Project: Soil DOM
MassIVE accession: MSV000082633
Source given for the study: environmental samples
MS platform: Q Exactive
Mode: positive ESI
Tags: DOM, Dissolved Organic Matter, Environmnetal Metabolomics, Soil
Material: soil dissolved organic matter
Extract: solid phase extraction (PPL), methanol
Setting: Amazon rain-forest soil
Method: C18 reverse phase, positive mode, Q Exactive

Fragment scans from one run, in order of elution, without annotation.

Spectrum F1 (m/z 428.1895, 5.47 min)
• 287.1265 — 38
• 315.1210 — 36
• 333.1317 — 50
• 347.1475 — 73
• 361.1272 — 38
• 365.1583 — 52
• 375.1418 — 60
• 375.1799 — 42
• 393.1524 — 100
• 411.1650 — 43

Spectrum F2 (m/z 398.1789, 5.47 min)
• 257.1163 — 34
• 275.1262 — 30
• 303.1210 — 33
• 317.1367 — 47
• 335.1474 — 51
• 345.1316 — 39
• 345.1686 — 47
• 363.1418 — 100
• 363.1799 — 49
• 381.1517 — 69

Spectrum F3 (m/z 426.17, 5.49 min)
• 313.1415 — 54
• 331.1524 — 47
• 345.1311 — 50
• 345.1689 — 57
• 363.1406 — 59
• 373.1248 — 47
• 373.1631 — 83
• 391.1360 — 96
• 391.1740 — 100
• 409.1400 — 64

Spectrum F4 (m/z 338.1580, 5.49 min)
• 154.0492 — 33
• 168.0647 — 13
• 226.1218 — 18
• 228.1008 — 12
• 232.0957 — 11
• 274.1423 — 97
• 292.1528 — 14
• 302.1371 — 53
• 320.1480 — 74
• 338.1584 — 100

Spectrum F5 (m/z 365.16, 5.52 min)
• 135.0799 — 18
• 227.1059 — 19
• 259.1318 — 20
• 287.1263 — 27
• 319.1524 — 18
• 329.1414 — 19
• 329.1709 — 22
• 347.1474 — 38
• 347.1851 — 22
• 365.1569 — 100

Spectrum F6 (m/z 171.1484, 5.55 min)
• 83.0853 — 11
• 88.9523 — 1
• 89.0706 — 68
• 171.1484 — 100

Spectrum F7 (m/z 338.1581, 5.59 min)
• 154.0493 — 23
• 168.0646 — 11
• 226.1216 — 16
• 274.1424 — 89
• 292.1532 — 10
• 302.1371 — 47
• 303.1577 — 10
• 320.1481 — 71
• 321.1320 — 11
• 338.1588 — 100

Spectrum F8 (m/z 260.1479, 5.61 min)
• 123.0799 — 4
• 151.0747 — 8
• 155.1060 — 3
• 165.0903 — 6
• 183.1008 — 100
• 193.0851 — 12
• 197.1162 — 2
• 225.1114 — 13
• 225.1466 — 4
• 243.1216 — 28

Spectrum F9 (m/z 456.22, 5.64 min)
• 361.1268 — 58
• 361.1658 — 53
• 375.1396 — 70
• 375.1819 — 50
• 393.1493 — 79
• 403.1264 — 57
• 403.1778 — 80
• 421.1388 — 100
• 421.1952 — 75
• 439.1510 — 59

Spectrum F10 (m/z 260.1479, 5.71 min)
• 123.0798 — 4
• 151.0747 — 6
• 165.0903 — 7
• 183.1007 — 100
• 193.0850 — 12
• 197.1162 — 3
• 211.0954 — 2
• 225.1113 — 14
• 225.1461 — 4
• 243.1215 — 30

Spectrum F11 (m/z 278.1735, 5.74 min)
• 109.1007 — 3
• 112.0387 — 3
• 124.0387 — 45
• 137.1318 — 11
• 138.0543 — 16
• 152.0699 — 10
• 204.1010 — 7
• 218.1161 — 3
• 260.1631 — 48
• 278.1734 — 100

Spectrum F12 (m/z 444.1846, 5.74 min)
• 109.0644 — 41
• 181.0851 — 40
• 331.1158 — 47
• 349.1262 — 63
• 363.1389 — 40
• 377.1190 — 54
• 377.1617 — 44
• 391.1287 — 39
• 391.1761 — 62
• 409.1424 — 100

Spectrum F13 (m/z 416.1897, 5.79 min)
• 303.1208 — 62
• 321.1316 — 72
• 335.1472 — 55
• 349.1265 — 61
• 353.1584 — 59
• 363.1413 — 69
• 363.1794 — 73
• 367.1380 — 46
• 381.1525 — 100
• 381.1983 — 43

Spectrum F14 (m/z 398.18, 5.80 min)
• 285.1106 — 30
• 303.1208 — 37
• 317.1368 — 40
• 335.1466 — 46
• 345.1312 — 30
• 345.1687 — 42
• 349.1265 — 31
• 363.1417 — 100
• 363.1796 — 63
• 381.1522 — 59

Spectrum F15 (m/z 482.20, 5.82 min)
• 98.0596 — 63
• 100.0388 — 66
• 100.1114 — 65
• 126.0543 — 72
• 353.2157 — 88
• 387.1421 — 59
• 401.1548 — 65
• 438.2697 — 79
• 447.1537 — 100
• 465.1684 — 87

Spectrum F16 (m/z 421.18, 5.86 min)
• 89.0592 — 100
• 109.0643 — 61
• 123.0798 — 59
• 133.0848 — 55
• 161.0954 — 56
• 297.1470 — 69
• 343.1530 — 66
• 357.1684 — 56
• 389.1634 — 57
• 403.1718 — 89

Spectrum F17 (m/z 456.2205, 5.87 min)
• 315.1207 — 51
• 343.1524 — 55
• 361.1263 — 63
• 375.1399 — 62
• 375.1807 — 63
• 393.1497 — 53
• 403.1761 — 96
• 421.1457 — 100
• 421.1926 — 100
• 439.1508 — 67

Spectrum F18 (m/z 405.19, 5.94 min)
• 161.0953 — 22
• 267.1360 — 21
• 309.1465 — 20
• 327.1578 — 23
• 341.1367 — 21
• 341.1718 — 22
• 359.1854 — 22
• 369.1689 — 26
• 387.1787 — 45
• 405.1894 — 100

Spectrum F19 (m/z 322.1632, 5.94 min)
• 154.0492 — 30
• 168.0648 — 18
• 182.0804 — 10
• 230.1168 — 12
• 245.1396 — 9
• 276.1580 — 77
• 287.0896 — 8
• 290.1382 — 7
• 304.1529 — 21
• 322.1633 — 100

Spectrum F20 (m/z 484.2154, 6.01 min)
• 109.0645 — 43
• 135.0796 — 39
• 137.0590 — 40
• 177.0904 — 38
• 343.1529 — 39
• 371.1451 — 50
• 403.1737 — 55
• 417.1506 — 49
• 431.1582 — 52
• 449.1781 — 100

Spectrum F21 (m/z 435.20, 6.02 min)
• 107.0849 — 34
• 109.0642 — 40
• 123.0797 — 32
• 125.0590 — 30
• 135.0797 — 32
• 173.0956 — 31
• 177.0902 — 37
• 187.1110 — 33
• 417.1894 — 35
• 435.2050 — 100

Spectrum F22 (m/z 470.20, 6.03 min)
• 165.0894 — 46
• 329.1370 — 52
• 357.1292 — 47
• 375.1417 — 54
• 389.1559 — 53
• 407.1672 — 49
• 417.1440 — 63
• 435.1573 — 100
• 435.2059 — 45
• 453.1687 — 57

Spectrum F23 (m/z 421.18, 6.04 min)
• 109.0643 — 31
• 135.0800 — 36
• 173.0952 — 35
• 189.0904 — 32
• 325.1418 — 37
• 343.1522 — 35
• 385.1595 — 34
• 389.1560 — 36
• 403.1717 — 48
• 421.1839 — 100

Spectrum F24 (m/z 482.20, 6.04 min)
• 135.0796 — 43
• 175.0748 — 39
• 355.1516 — 38
• 383.1858 — 43
• 401.1996 — 61
• 419.1620 — 45
• 429.1926 — 67
• 447.1511 — 100
• 447.2136 — 59
• 465.1653 — 61

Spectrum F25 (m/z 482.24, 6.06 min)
• 109.0644 — 44
• 387.1389 — 49
• 401.1561 — 40
• 401.2000 — 49
• 411.1783 — 42
• 419.1655 — 44
• 429.1910 — 69
• 447.1527 — 100
• 447.2141 — 52
• 465.1678 — 64

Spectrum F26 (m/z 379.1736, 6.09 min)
• 109.0642 — 33
• 241.1214 — 28
• 255.1367 — 39
• 283.1313 — 30
• 301.1415 — 46
• 315.1566 — 33
• 333.1690 — 32
• 347.1480 — 28
• 361.1629 — 53
• 379.1721 — 100

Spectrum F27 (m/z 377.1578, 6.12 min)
• 151.0383 — 23
• 161.0954 — 18
• 271.1318 — 19
• 299.1263 — 22
• 299.1621 — 20
• 317.1371 — 21
• 331.1527 — 18
• 359.1462 — 29
• 359.1844 — 40
• 377.1562 — 100

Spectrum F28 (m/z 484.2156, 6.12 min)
• 109.0641 — 59
• 135.0797 — 49
• 173.0958 — 47
• 343.1530 — 43
• 371.1467 — 47
• 389.1601 — 49
• 417.1515 — 46
• 431.1604 — 61
• 435.1672 — 52
• 449.1760 — 100

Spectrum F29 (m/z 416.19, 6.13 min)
• 99.0436 — 48
• 303.1207 — 55
• 321.1315 — 76
• 335.1472 — 61
• 349.1265 — 77
• 353.1588 — 69
• 363.1812 — 70
• 367.1378 — 51
• 381.1488 — 100
• 381.1892 — 55

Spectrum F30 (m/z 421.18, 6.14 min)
• 109.0644 — 31
• 123.0801 — 34
• 135.0799 — 37
• 161.0950 — 34
• 255.1371 — 36
• 343.1538 — 35
• 357.1673 — 32
• 403.1682 — 32
• 403.2181 — 44
• 421.1862 — 100

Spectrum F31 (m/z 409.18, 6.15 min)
• 99.0437 — 36
• 109.0642 — 37
• 135.0795 — 42
• 161.0954 — 34
• 313.1417 — 37
• 331.1530 — 40
• 374.1661 — 39
• 377.1590 — 40
• 391.1732 — 49
• 409.1859 — 100

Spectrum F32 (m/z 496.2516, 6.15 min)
• 107.0849 — 38
• 109.0643 — 46
• 135.0799 — 37
• 161.0957 — 37
• 415.1719 — 41
• 443.1550 — 55
• 443.2151 — 57
• 461.1703 — 100
• 461.2232 — 49
• 479.1922 — 38

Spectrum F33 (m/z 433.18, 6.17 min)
• 95.0851 — 24
• 109.0645 — 30
• 123.0798 — 21
• 161.0954 — 22
• 173.0956 — 40
• 189.0904 — 20
• 327.1585 — 20
• 355.1519 — 22
• 415.1661 — 29
• 433.1828 — 100

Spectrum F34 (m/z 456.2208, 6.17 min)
• 123.0798 — 50
• 343.1524 — 58
• 361.1244 — 63
• 361.1636 — 60
• 375.1812 — 62
• 389.1605 — 60
• 393.1479 — 62
• 403.1718 — 81
• 421.1364 — 89
• 421.1918 — 100

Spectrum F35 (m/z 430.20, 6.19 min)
• 109.0641 — 47
• 317.1361 — 47
• 335.1469 — 58
• 349.1636 — 57
• 363.1419 — 58
• 367.1772 — 42
• 377.1546 — 82
• 377.2003 — 51
• 381.1541 — 53
• 395.1696 — 100

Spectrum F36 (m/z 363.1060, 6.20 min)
• 215.0695 — 9
• 219.0643 — 21
• 243.0640 — 18
• 244.0720 — 18
• 245.0433 — 13
• 259.0953 — 10
• 273.0742 — 55
• 303.0847 — 32
• 331.0796 — 100
• 363.1042 — 13

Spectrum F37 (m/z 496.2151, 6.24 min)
• 137.0591 — 48
• 163.0752 — 48
• 415.1686 — 58
• 429.1534 — 47
• 433.1819 — 50
• 443.1652 — 53
• 443.2090 — 47
• 461.1700 — 100
• 461.2209 — 59
• 479.1829 — 52

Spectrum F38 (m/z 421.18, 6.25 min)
• 119.0850 — 29
• 123.0795 — 26
• 135.0800 — 28
• 151.0748 — 34
• 301.1411 — 25
• 343.1524 — 33
• 375.1784 — 27
• 389.1583 — 26
• 403.1689 — 40
• 421.1852 — 100

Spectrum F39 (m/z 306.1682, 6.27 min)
• 135.1158 — 3
• 142.0491 — 6
• 154.0491 — 13
• 168.0644 — 4
• 182.0807 — 6
• 189.1263 — 15
• 246.1103 — 3
• 264.1582 — 22
• 288.1582 — 9
• 306.1681 — 100

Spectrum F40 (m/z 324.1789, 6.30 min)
• 135.1162 — 21
• 154.0493 — 83
• 168.0649 — 13
• 182.0803 — 9
• 257.1398 — 10
• 264.1584 — 7
• 288.1581 — 28
• 306.1684 — 100
• 307.1523 — 7
• 324.1793 — 53

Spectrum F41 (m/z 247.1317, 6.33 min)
• 119.0851 — 16
• 173.0955 — 15
• 173.1317 — 29
• 187.0746 — 17
• 187.1108 — 22
• 191.1425 — 15
• 201.1264 — 27
• 219.1371 — 24
• 229.1200 — 22
• 247.1317 — 100

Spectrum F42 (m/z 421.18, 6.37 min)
• 95.0487 — 32
• 107.0848 — 32
• 109.0646 — 42
• 123.0799 — 38
• 149.0954 — 33
• 325.1417 — 38
• 343.1536 — 30
• 403.1679 — 52
• 403.2109 — 34
• 421.1860 — 100

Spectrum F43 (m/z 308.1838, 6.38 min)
• 101.0592 — 8
• 109.1007 — 10
• 154.0492 — 56
• 168.0647 — 23
• 182.0804 — 15
• 230.1175 — 12
• 244.1315 — 13
• 259.1559 — 10
• 290.1735 — 94
• 308.1842 — 100

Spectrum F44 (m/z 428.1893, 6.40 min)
• 333.1314 — 70
• 347.1470 — 58
• 361.1260 — 62
• 361.1634 — 59
• 365.1581 — 62
• 375.1404 — 57
• 375.1787 — 69
• 393.1479 — 100
• 393.1963 — 91
• 411.1566 — 62

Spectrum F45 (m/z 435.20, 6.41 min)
• 107.0852 — 46
• 109.0645 — 44
• 123.0799 — 46
• 135.0798 — 51
• 159.1163 — 41
• 173.0952 — 45
• 187.1112 — 39
• 203.1063 — 40
• 417.1901 — 49
• 435.2059 — 100

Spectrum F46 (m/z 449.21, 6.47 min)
• 107.0850 — 77
• 109.0643 — 100
• 121.0643 — 66
• 123.0796 — 86
• 133.1008 — 63
• 135.0798 — 65
• 149.0956 — 63
• 161.0955 — 85
• 167.0697 — 65
• 431.2076 — 83

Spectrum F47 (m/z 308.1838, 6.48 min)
• 137.1318 — 10
• 142.0492 — 5
• 154.0491 — 73
• 168.0647 — 17
• 182.0803 — 12
• 216.1009 — 7
• 230.1163 — 7
• 244.1319 — 8
• 290.1733 — 48
• 308.1836 — 100

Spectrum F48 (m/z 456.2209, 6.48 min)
• 103.0384 — 65
• 109.0643 — 49
• 343.1527 — 55
• 361.1630 — 58
• 375.1807 — 57
• 389.1594 — 59
• 393.1461 — 48
• 403.1685 — 78
• 421.1433 — 58
• 421.1879 — 100

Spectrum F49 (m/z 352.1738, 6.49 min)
• 154.0491 — 20
• 168.0647 — 8
• 192.0643 — 7
• 226.1216 — 12
• 274.1422 — 58
• 302.1370 — 21
• 320.1483 — 9
• 334.1641 — 11
• 335.1469 — 8
• 352.1743 — 100

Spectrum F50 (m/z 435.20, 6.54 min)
• 109.0641 — 40
• 119.0847 — 35
• 135.0796 — 37
• 173.0954 — 32
• 339.1576 — 37
• 357.1686 — 36
• 385.1620 — 34
• 403.1771 — 31
• 417.1881 — 51
• 435.2015 — 100

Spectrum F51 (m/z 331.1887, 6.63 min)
• 151.0747 — 100
• 175.1108 — 15
• 187.1106 — 12
• 191.1055 — 19
• 253.1581 — 13
• 267.1729 — 19
• 285.1835 — 23
• 295.1678 — 23
• 313.1777 — 42
• 331.1898 — 23

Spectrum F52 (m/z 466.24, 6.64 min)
• 135.0796 — 50
• 371.1469 — 55
• 385.1562 — 54
• 385.2050 — 54
• 389.1555 — 50
• 413.1962 — 66
• 431.1565 — 100
• 431.2156 — 87
• 449.1684 — 80
• 449.2206 — 43

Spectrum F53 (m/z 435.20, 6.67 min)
• 109.0643 — 41
• 133.1006 — 32
• 135.0796 — 42
• 161.0955 — 33
• 173.0956 — 31
• 175.1111 — 30
• 325.1415 — 29
• 403.1766 — 32
• 417.1869 — 51
• 435.2040 — 100

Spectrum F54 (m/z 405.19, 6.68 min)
• 123.0800 — 20
• 135.0798 — 21
• 267.1367 — 22
• 327.1567 — 23
• 341.1728 — 22
• 355.1533 — 21
• 373.1671 — 30
• 387.1764 — 46
• 387.2247 — 28
• 405.1880 — 100

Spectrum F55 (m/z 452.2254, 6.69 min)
• 135.0799 — 44
• 357.1690 — 54
• 371.1840 — 65
• 389.1999 — 45
• 399.1768 — 83
• 403.1826 — 45
• 417.1495 — 56
• 417.1899 — 100
• 435.1608 — 58
• 435.2092 — 50

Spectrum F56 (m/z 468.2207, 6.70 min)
• 99.0437 — 47
• 109.0645 — 43
• 355.1518 — 41
• 373.1632 — 59
• 387.1768 — 56
• 405.1916 — 49
• 415.1690 — 83
• 419.1708 — 52
• 433.1796 — 100
• 451.1952 — 59

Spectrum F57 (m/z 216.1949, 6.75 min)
• 81.0697 — 31
• 83.0853 — 47
• 95.0851 — 20
• 97.0644 — 17
• 97.1007 — 36
• 107.0850 — 32
• 121.1006 — 26
• 163.1474 — 100
• 181.1578 — 51
• 198.1842 — 25

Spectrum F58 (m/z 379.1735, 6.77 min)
• 135.0797 — 29
• 171.1161 — 26
• 241.1216 — 34
• 259.1317 — 30
• 273.1480 — 26
• 301.1416 — 38
• 319.1527 — 29
• 329.1742 — 27
• 361.1626 — 44
• 379.1734 — 100

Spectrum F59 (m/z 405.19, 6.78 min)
• 109.0645 — 19
• 135.0796 — 20
• 225.1271 — 18
• 267.1367 — 21
• 327.1572 — 24
• 327.1939 — 21
• 355.1515 — 19
• 373.1649 — 28
• 387.1775 — 30
• 405.1878 — 100

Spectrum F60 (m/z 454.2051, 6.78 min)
• 109.0641 — 51
• 123.0799 — 53
• 359.1471 — 79
• 373.1644 — 50
• 391.1716 — 71
• 401.1972 — 65
• 405.1494 — 55
• 419.1591 — 100
• 419.2162 — 79
• 437.1765 — 77
